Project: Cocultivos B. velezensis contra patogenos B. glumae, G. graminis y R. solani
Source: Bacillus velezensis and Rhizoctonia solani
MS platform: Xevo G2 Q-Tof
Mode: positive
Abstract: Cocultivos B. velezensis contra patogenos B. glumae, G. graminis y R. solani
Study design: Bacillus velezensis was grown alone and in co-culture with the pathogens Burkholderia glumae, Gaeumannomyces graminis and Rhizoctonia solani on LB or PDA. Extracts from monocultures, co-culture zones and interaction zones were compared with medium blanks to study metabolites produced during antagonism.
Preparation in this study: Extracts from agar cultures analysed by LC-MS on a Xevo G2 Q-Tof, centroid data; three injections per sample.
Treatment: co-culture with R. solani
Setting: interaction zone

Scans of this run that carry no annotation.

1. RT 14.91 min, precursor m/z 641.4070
strong (>30%): 427.2249 439.2248 441.2255 473.2133 474.2226 475.2162
medium (5-30%): 224.0550 225.0639 278.1037 428.2396 429.2286 440.2304
weak (<5%): 210.0374 223.0536 332.1472 412.2092 430.2309 476.2090

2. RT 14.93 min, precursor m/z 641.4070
strong (>30%): 427.2253 439.2251 441.2270 473.2152 474.2206 475.2144
medium (5-30%): 224.0561 225.0620 226.0556 278.1044 332.1534 428.2356 429.2276 440.2324 442.2306 513.4194
weak (<5%): 476.2126 495.4085

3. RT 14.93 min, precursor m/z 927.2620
strong (>30%): 927.2644
weak (<5%): 267.0000 358.0691 925.7292

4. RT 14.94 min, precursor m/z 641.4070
strong (>30%): 427.2259 439.2263 473.2138 475.2157
medium (5-30%): 224.0547 225.0609 428.2368 429.2278 430.2388 440.2354 441.2259 442.2243 474.2205 476.2163 513.4225 514.4257
weak (<5%): 223.0442

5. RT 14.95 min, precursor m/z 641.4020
strong (>30%): 427.2239 439.2268 441.2275 473.2147 475.2138
medium (5-30%): 278.1028 428.2372 429.2304 440.2354 442.2356 474.2225 476.2236 495.4100 513.4226 514.4274
weak (<5%): 211.0487 224.0542 332.1508

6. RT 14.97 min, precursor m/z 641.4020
strong (>30%): 427.2253 439.2263 441.2276 473.2154 475.2135
medium (5-30%): 224.0565 428.2393 429.2254 440.2340 442.2265 474.2198 495.4120 513.4212
weak (<5%): 223.0472 278.0996 412.2124

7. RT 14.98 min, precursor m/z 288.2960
strong (>30%): 88.0789 106.0894
medium (5-30%): 70.0700 71.0894 81.0725 120.0842 150.9645 157.1071 165.1236 174.1393 215.1173 222.9411 248.9981 251.0504 270.2767
weak (<5%): 97.1035 148.0888 226.2614

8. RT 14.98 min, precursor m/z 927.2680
strong (>30%): 927.2613
weak (<5%): 268.9818 282.0603 285.0155

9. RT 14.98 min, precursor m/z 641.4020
strong (>30%): 427.2245 439.2246 441.2266 473.2137 475.2140
medium (5-30%): 224.0532 428.2329 429.2259 440.2321 442.2296 474.2190 476.2159 513.4211
weak (<5%): 278.1007 430.2428

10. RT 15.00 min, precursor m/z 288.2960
strong (>30%): 70.0686 88.0785 106.0898
medium (5-30%): 72.0802 89.0682 89.0804 93.0730 102.0941 109.0773 119.0054 148.9524 149.1113 179.0065 222.9402 248.0183 249.0015 251.0079 270.2751 270.2981 288.2942
weak (<5%): 71.0825 74.0677 86.0680 95.0913 147.0080 170.1068 223.0399 225.9329 250.9784 271.2864 271.3016

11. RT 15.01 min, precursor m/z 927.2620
strong (>30%): 927.2619
weak (<5%): 268.0075 282.0634 341.0265 342.0251 375.0870 541.3863 669.4711 841.6824 912.2458 925.6532

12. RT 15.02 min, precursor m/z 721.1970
strong (>30%): 721.1960
weak (<5%): 138.1062 171.1499 173.1430 201.0340 225.0547 267.0324 270.9871 277.0872 278.1030 281.0528 282.0637 296.2959 380.8925 512.4664 518.4876 522.2827 539.3769 541.3483 541.4000 548.3425 563.7397 610.0048 644.3588 672.5254
